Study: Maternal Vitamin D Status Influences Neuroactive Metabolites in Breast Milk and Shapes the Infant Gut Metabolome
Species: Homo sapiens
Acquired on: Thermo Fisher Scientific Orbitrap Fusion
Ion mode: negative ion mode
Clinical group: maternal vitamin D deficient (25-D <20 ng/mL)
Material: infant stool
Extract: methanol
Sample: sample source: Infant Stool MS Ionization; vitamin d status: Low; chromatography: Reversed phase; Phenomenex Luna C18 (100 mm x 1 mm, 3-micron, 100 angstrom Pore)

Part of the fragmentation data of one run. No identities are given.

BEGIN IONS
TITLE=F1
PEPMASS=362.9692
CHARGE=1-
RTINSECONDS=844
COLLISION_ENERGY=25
202.0788 999
168.9893 135
202.1011 100
202.0502 91
318.9800 89
118.9923 39
202.1136 34
202.0383 33
202.8889 33
202.1076 29
202.0426 20
201.0711 15
296.3097 11
258.7489 10
178.8331 10
END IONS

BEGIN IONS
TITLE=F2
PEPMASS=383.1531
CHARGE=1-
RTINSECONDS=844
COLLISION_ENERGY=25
202.0788 999
383.1539 168
202.1011 93
202.1077 48
202.8867 46
202.1135 25
96.9601 20
202.1262 11
297.1938 11
279.1826 11
150.9356 10
END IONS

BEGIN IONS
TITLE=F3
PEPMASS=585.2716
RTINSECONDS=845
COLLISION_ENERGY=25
202.0788 999
202.1011 99
585.2737 86
202.0500 78
374.2241 67
122.0609 65
418.2141 61
541.2844 49
287.1408 41
241.1345 39
202.1074 35
202.1142 31
341.1506 27
120.0816 22
202.8869 20
419.2197 19
201.0708 18
255.1501 14
253.1348 14
375.2295 12
285.1252 12
END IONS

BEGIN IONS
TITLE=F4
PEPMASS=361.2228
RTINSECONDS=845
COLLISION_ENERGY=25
202.0788 999
202.1013 103
361.2234 102
202.1073 53
202.8881 27
201.0708 14
201.1133 13
171.1029 12
157.0802 12
162.8200 11
308.3272 10
226.1754 10
END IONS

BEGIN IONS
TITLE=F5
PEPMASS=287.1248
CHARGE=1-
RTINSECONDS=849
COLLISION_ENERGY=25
202.0788 999
202.1012 106
287.1252 98
243.9705 79
257.1144 71
202.0436 60
182.0820 51
202.1075 42
213.1243 31
74.0243 31
225.1244 29
201.0710 21
202.8870 19
86.0244 18
169.0983 17
144.0452 15
200.0929 14
163.0590 12
251.2664 11
122.1135 11
END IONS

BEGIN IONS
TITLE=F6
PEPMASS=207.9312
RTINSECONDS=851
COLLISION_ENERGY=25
202.0788 999
202.1011 101
101.9406 90
145.9306 55
202.1075 41
117.9355 36
162.9829 18
127.9000 15
61.9107 14
END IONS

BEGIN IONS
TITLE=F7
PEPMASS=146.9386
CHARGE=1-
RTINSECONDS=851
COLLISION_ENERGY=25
67.4525 999
110.7430 971
52.0935 959
65.7424 903
128.3191 832
95.4997 816
81.3109 787
END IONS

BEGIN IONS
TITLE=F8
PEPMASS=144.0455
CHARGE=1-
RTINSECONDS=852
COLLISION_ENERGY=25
144.0453 999
100.0766 62
71.9150 48
104.0242 40
END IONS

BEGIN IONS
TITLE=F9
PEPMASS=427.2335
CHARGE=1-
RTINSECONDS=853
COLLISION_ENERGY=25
202.0788 999
202.1012 105
381.2289 96
351.2181 67
202.1074 49
382.2323 21
427.2338 18
96.9597 12
81.1018 11
201.0717 11
202.8875 11
263.1008 10
END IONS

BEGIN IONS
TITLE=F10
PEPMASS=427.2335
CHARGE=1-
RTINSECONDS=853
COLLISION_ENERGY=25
202.0788 999
202.1012 96
381.2289 88
382.2322 60
202.0435 56
351.2180 52
202.1077 48
427.2345 45
352.2206 19
150.9394 19
190.0269 13
201.0710 11
202.8852 11
282.7284 10
END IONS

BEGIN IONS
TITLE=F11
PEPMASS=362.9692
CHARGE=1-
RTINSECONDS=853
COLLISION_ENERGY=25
202.0788 999
168.9893 172
318.9800 140
202.1012 110
202.0499 69
118.9923 55
202.0443 53
202.1073 44
202.8883 34
202.1197 20
150.9385 19
289.9123 11
129.8585 11
62.9044 11
END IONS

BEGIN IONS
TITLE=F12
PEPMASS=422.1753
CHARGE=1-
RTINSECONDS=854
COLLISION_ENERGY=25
202.0788 999
120.0122 266
202.1012 104
202.0443 50
202.1074 41
202.8874 40
257.1662 31
124.0766 20
201.0713 18
202.1190 15
202.1264 15
366.9346 12
211.8482 12
73.0066 11
300.7510 11
408.0507 11
104.9426 10
289.8394 10
132.9431 10
END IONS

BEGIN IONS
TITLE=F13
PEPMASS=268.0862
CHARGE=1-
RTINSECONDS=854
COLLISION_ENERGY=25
202.0788 999
268.0862 194
202.1009 81
202.1077 45
124.0073 36
152.0024 31
201.0715 16
101.9006 12
61.9541 12
60.0628 11
END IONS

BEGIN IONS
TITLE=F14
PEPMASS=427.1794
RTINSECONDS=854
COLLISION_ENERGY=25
202.0788 999
381.2287 159
427.1802 124
202.1010 89
202.1079 55
351.2183 52
202.0433 51
202.8868 22
382.2316 19
352.2207 14
150.9349 13
201.0710 13
338.0630 10
END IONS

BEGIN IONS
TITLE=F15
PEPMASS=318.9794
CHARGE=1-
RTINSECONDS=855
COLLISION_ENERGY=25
202.0788 999
168.9893 668
318.9797 599
118.9923 252
202.1010 114
202.1078 50
202.1135 40
202.8869 32
202.1259 16
201.0713 16
268.7510 13
87.1152 12
113.1053 12
110.8947 11
141.9779 11
END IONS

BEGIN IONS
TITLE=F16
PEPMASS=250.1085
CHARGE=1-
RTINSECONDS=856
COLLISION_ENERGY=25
202.0788 999
180.0666 180
250.1088 118
202.1012 101
202.0379 46
202.1074 43
107.0497 28
206.1184 23
119.0501 22
86.0607 22
202.1130 21
201.0712 21
175.9119 15
179.8919 15
121.0288 14
79.8750 13
END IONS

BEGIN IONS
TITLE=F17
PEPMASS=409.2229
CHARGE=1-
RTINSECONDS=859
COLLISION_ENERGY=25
202.0788 999
202.1012 101
202.0498 87
202.1074 43
202.0448 29
202.8878 20
202.1195 19
202.1142 17
409.2249 11
201.0709 11
202.1628 11
134.9711 10
END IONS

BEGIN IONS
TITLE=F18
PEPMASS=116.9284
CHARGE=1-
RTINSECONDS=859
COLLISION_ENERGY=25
116.9282 999
99.9255 505
73.0291 156
71.0500 15
99.0085 15
68.0778 7
END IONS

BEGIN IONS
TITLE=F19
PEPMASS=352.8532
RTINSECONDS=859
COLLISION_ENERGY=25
202.0788 999
202.1013 88
202.0436 69
202.1074 52
146.9385 40
102.9484 30
202.8869 26
218.8688 21
174.8788 20
190.9286 19
202.1201 18
150.9362 17
218.0437 15
150.9440 14
306.0249 11
92.9717 11
201.0706 11
79.1072 10
324.0331 10
END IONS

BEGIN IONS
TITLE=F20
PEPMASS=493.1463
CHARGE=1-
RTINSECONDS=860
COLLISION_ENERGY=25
202.0788 999
202.1008 94
113.0241 58
202.1075 37
175.0249 28
202.8873 28
202.1136 25
193.0364 16
202.1261 14
493.1462 13
85.0292 11
END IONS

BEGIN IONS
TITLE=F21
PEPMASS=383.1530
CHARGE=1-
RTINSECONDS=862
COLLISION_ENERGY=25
202.0788 999
383.1537 218
202.0498 108
202.1012 107
202.1144 26
96.9597 26
202.8879 25
303.8658 12
84.9396 10
74.9197 10
79.1139 10
END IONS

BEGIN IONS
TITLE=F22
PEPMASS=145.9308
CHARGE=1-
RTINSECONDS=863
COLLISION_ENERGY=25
101.0605 999
83.0498 784
131.9877 313
123.0297 285
END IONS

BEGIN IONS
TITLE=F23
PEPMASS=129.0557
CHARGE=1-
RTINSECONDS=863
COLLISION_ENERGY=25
129.0555 999
85.0292 293
120.9279 201
END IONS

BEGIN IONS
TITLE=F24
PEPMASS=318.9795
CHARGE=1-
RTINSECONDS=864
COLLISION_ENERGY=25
202.0788 999
168.9894 739
318.9796 473
118.9924 290
202.1012 96
202.1075 48
202.0383 34
202.1134 34
136.0766 28
202.8874 26
257.1296 24
226.8170 14
289.3110 13
87.8862 11
END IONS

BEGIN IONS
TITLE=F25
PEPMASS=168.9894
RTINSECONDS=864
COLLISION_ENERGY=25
168.9893 999
150.9389 40
112.0747 36
116.9793 34
159.8642 32
END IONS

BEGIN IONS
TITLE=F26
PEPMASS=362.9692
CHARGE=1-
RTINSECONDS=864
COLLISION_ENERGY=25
202.0788 999
168.9893 264
318.9800 196
202.1012 113
202.0500 95
118.9923 83
202.8876 35
202.1075 27
202.1136 27
224.7798 14
156.0201 11
END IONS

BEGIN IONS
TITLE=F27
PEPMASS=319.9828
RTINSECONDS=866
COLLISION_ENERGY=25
202.0788 999
168.9893 504
118.9923 184
202.1011 116
202.1075 67
202.0431 46
136.0769 35
202.8877 33
169.9931 32
319.9832 31
257.1298 25
138.0558 17
246.7353 13
284.2624 13
58.9142 11
END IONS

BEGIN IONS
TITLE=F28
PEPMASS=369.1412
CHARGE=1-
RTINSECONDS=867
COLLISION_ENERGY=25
202.0788 999
202.1011 91
202.0499 71
202.1075 39
202.0445 38
234.0882 36
369.1415 29
202.1146 27
339.1312 22
277.1308 19
151.0877 17
202.1187 16
201.0711 11
332.7225 11
154.0679 10
END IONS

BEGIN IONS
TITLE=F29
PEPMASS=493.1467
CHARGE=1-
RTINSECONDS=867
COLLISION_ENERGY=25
202.0788 999
113.0241 92
202.1013 90
202.1074 52
175.0245 44
202.8877 36
255.1140 25
193.0356 14
202.1964 12
268.1762 12
374.9576 12
85.0292 11
140.9716 11
292.3307 11
78.8889 10
END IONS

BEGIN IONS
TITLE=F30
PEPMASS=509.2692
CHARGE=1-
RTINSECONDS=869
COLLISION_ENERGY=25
202.0788 999
120.0122 186
202.1012 102
202.0501 66
366.1751 33
202.8867 30
202.1143 26
201.9562 14
201.0704 13
END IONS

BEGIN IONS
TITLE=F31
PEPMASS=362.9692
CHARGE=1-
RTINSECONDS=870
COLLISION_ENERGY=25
202.0788 999
318.9800 199
168.9893 169
202.1011 92
202.0500 74
202.1074 46
118.9923 43
202.1137 29
202.8875 26
319.9824 17
201.0708 14
253.9983 11
278.0492 11
119.8843 11
302.0579 10
END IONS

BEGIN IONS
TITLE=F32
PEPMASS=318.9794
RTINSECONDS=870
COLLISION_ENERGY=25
202.0788 999
168.9893 731
318.9798 560
118.9923 309
202.1010 115
136.0766 86
257.1297 61
202.1075 55
202.0435 51
275.1407 33
138.0559 25
202.1201 22
202.8894 20
140.0714 17
201.0711 15
232.1342 13
122.0609 11
END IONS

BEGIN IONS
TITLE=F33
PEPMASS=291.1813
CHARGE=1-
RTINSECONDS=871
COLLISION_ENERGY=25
202.0788 999
291.1817 154
202.1012 94
202.0435 63
202.1075 51
129.0918 35
202.8863 26
143.1076 16
201.0713 15
155.1832 13
206.8620 12
106.8552 12
284.8676 11
123.1249 11
END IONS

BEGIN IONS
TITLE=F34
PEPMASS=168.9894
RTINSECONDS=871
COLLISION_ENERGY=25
168.9893 999
109.2096 42
74.3586 37
72.3287 36
158.0750 36
111.7677 35
94.7215 34
59.6230 34
51.6629 33
53.2712 33
67.5320 32
71.2127 32
87.6453 32
83.8650 30
END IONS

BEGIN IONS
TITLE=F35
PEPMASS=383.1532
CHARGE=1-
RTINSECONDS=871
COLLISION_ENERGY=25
202.0788 999
383.1536 120
202.1012 99
202.0502 79
202.1078 42
202.1134 37
202.0382 35
96.9598 27
202.8877 21
150.9355 14
201.0709 13
289.7625 11
END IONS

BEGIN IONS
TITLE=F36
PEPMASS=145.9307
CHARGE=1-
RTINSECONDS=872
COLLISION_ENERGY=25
83.0499 999
101.0606 995
100.9334 774
131.9524 379
122.8526 376
66.9250 370
END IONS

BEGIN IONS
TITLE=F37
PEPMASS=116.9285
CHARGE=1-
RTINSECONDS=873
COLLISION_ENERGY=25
116.9282 999
99.9255 475
73.0291 184
71.0499 21
99.0084 15
END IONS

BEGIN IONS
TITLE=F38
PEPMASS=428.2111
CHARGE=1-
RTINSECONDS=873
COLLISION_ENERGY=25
202.0788 999
202.1012 96
202.0501 74
428.2117 45
202.1074 39
202.1136 35
96.9598 26
202.8884 21
150.9358 15
150.9417 15
371.3039 14
201.0706 13
106.9136 10
END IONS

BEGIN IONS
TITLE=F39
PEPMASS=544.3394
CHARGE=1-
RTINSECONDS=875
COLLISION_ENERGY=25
202.0788 999
544.3412 216
202.1012 87
202.1076 53
202.8879 25
202.0383 25
154.0623 11
146.1206 11
END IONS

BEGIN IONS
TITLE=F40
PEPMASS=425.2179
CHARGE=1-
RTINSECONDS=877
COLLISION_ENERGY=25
202.0788 999
349.2023 160
202.1012 106
126.0307 65
202.0433 56
202.1077 52
350.2053 30
425.2183 26
202.8873 21
379.2113 21
138.0304 10
END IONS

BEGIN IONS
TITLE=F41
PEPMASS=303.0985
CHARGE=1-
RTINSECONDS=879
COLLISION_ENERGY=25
202.0788 999
202.1012 113
203.0826 81
187.1087 49
285.0885 49
202.1073 46
202.0441 45
231.1351 34
143.1190 27
98.0243 26
223.0881 22
202.1199 21
116.0502 18
201.0705 15
215.1035 14
74.0244 14
218.1289 12
142.0665 12
122.9282 11
214.2317 11
241.1004 11
60.0806 11
END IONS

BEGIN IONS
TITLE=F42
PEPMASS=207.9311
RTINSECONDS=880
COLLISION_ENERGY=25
202.0788 999
202.1010 106
202.0499 87
101.9407 56
145.9305 46
202.1074 42
165.0749 41
117.9357 26
201.0710 22
162.9828 19
104.9278 17
87.9249 15
83.0820 13
160.9549 13
END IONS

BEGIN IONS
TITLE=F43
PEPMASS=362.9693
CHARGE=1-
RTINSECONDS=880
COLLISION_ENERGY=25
202.0788 999
168.9893 227
318.9800 199
118.9923 88
202.1010 88
202.1078 51
202.8880 24
201.0709 13
169.9940 11
332.0719 11
300.3357 11
END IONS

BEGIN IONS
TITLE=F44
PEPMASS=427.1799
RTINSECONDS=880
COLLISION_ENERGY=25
202.0788 999
427.1802 142
202.1013 110
126.0307 72
202.1074 40
202.0384 37
202.8881 31
202.1135 29
202.0426 22
150.9409 16
350.2048 16
201.0710 13
199.2549 10
364.6876 10
203.8535 10
END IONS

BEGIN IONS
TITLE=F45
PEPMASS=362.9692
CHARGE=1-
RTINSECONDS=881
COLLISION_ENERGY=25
202.0788 999
168.9893 187
318.9800 140
202.1012 103
118.9922 68
202.0433 54
202.1074 49
202.8891 23
150.9396 21
201.0709 14
319.9818 14
150.9340 13
341.2095 11
257.9369 11
198.1191 11
75.8924 10
100.8935 10
END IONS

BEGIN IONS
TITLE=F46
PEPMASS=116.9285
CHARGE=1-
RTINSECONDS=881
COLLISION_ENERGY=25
116.9282 999
99.9255 509
73.0291 182
71.0497 20
99.0083 13
59.0134 9
77.0009 8
72.9142 8
END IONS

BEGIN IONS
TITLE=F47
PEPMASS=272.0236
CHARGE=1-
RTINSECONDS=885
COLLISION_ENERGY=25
202.0788 999
156.0123 266
202.1012 106
202.1075 54
181.9915 36
228.0339 25
176.2126 14
59.8974 12
132.8559 11
END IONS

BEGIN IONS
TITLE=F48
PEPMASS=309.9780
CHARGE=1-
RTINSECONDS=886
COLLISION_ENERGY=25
202.0788 999
202.1012 104
145.9307 100
202.0501 93
101.9406 67
202.0382 44
202.1135 41
202.1076 34
202.0410 29
202.8880 16
237.0150 14
201.0708 12
238.0829 12
137.9201 11
END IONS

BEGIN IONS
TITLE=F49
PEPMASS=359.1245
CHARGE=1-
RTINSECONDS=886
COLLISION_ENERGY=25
202.0788 999
202.1010 91
315.1356 60
202.1078 45
202.8878 30
202.0386 29
202.0434 27
202.1135 24
359.1241 22
243.1139 18
150.9388 17
201.0711 14
287.1414 12
END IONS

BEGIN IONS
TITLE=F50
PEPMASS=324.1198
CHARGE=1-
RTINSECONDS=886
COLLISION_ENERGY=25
202.0788 999
123.0561 313
236.1406 303
324.1203 180
280.1307 102
202.1010 96
202.0505 61
202.1075 41
167.0461 38
202.1136 35
151.0875 23
202.8877 21
201.0712 19
237.1440 13
169.0609 13
138.0770 12
156.0668 12
219.8141 11
166.0143 10
END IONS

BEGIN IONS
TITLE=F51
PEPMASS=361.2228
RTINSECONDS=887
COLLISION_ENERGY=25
202.0788 999
361.2234 131
202.1013 90
202.0498 66
202.0445 46
202.1074 46
202.8880 22
202.1142 18
201.1134 14
306.3119 14
202.1188 14
201.0716 13
263.9075 12
285.0461 12
73.9793 11
249.9803 11
END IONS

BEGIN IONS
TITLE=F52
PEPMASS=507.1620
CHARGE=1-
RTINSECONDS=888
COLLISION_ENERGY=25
202.0788 999
202.1009 83
113.0241 74
202.1079 49
255.1142 35
193.0354 26
175.0243 26
202.8864 25
281.0921 20
202.1262 16
475.1368 16
85.0291 14
201.0716 13
332.7353 11
END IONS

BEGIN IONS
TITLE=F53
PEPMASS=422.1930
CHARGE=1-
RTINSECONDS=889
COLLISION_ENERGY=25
202.0788 999
202.1012 112
202.0504 69
202.0433 55
114.0558 47
124.0401 44
202.1074 42
202.8867 26
422.1940 26
201.0711 23
129.9065 11
294.0294 11
301.8080 10
END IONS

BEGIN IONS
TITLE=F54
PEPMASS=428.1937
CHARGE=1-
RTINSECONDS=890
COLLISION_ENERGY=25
202.0788 999
126.0306 118
202.1012 113
202.0433 63
202.1074 50
138.0307 25
201.0712 16
254.9746 12
422.4746 11
278.2354 11
END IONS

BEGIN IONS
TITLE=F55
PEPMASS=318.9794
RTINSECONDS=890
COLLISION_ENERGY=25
202.0788 999
168.9893 799
318.9798 659
118.9923 280
257.1299 198
202.1009 108
202.1077 57
202.0432 32
202.8869 27
228.0905 20
275.1419 16
202.1262 14
201.0718 14
125.9492 14
202.1867 12
157.1940 10
END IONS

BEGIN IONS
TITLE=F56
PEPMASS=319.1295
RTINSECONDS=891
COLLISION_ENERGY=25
202.0788 999
168.9893 852
118.9923 334
257.1298 199
202.1012 116
202.1075 61
202.8871 51
150.9389 24
202.1140 18
201.0711 18
202.1192 17
275.1422 16
150.9307 16
258.1331 15
203.0942 14
169.9930 14
150.9229 13
125.1284 12
305.3539 12
261.1036 11
END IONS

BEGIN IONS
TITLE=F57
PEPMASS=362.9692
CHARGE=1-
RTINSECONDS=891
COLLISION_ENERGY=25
202.0788 999
318.9799 287
168.9893 259
202.1010 90
118.9923 76
202.0505 53
202.1077 53
202.0442 43
202.8880 25
202.1141 18
319.9832 16
202.1187 13
201.0706 13
218.9809 11
194.9477 11
202.1524 10
130.9414 10
END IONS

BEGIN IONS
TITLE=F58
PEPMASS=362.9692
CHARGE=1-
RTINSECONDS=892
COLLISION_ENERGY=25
202.0788 999
318.9800 170
168.9893 153
202.1012 111
202.0500 59
202.1073 49
202.0442 42
118.9923 42
202.8866 38
201.0713 28
202.1199 22
150.9415 15
150.9355 14
222.1394 10
END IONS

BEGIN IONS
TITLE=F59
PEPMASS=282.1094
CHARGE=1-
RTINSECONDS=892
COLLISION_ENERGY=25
202.0788 999
151.0876 118
220.1093 106
202.1013 84
202.1074 46
202.8880 34
282.1104 28
238.1199 27
202.1138 18
208.1084 15
252.0508 14
END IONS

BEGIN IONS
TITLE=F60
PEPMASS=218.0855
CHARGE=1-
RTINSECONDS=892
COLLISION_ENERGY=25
202.0788 999
202.1011 101
202.0442 52
202.1075 46
170.0824 36
148.0435 31
218.0856 31
202.1192 23
150.9362 22
202.1452 17
150.9436 17
201.0705 16
129.1461 14
127.0758 14
186.8628 14
192.1235 14
END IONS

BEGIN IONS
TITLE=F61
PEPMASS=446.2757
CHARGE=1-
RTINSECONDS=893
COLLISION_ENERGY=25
202.0788 999
257.1761 302
202.1012 94
171.1389 48
258.1794 46
202.1139 34
195.1754 19
202.8840 17
72.0646 16
208.7523 14
105.9379 10
END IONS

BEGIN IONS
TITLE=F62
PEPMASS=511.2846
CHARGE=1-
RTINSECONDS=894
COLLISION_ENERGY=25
202.0788 999
120.0122 744
368.1903 134
202.1010 98
202.0436 67
202.1077 51
134.0280 35
202.8879 24
202.1198 19
369.1923 17
121.0158 14
401.7158 12
368.2146 11
376.6700 10
470.1758 10
END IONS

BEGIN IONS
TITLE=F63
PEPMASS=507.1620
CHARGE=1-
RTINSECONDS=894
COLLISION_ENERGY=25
202.0788 999
113.0241 135
202.1013 94
202.0500 62
255.1141 56
202.1076 54
202.0439 53
193.0354 48
281.0930 44
175.0247 43
202.8885 38
475.1367 34
202.0320 26
85.0292 23
202.1197 23
365.1152 15
201.0713 14
245.0467 12
293.2571 11
END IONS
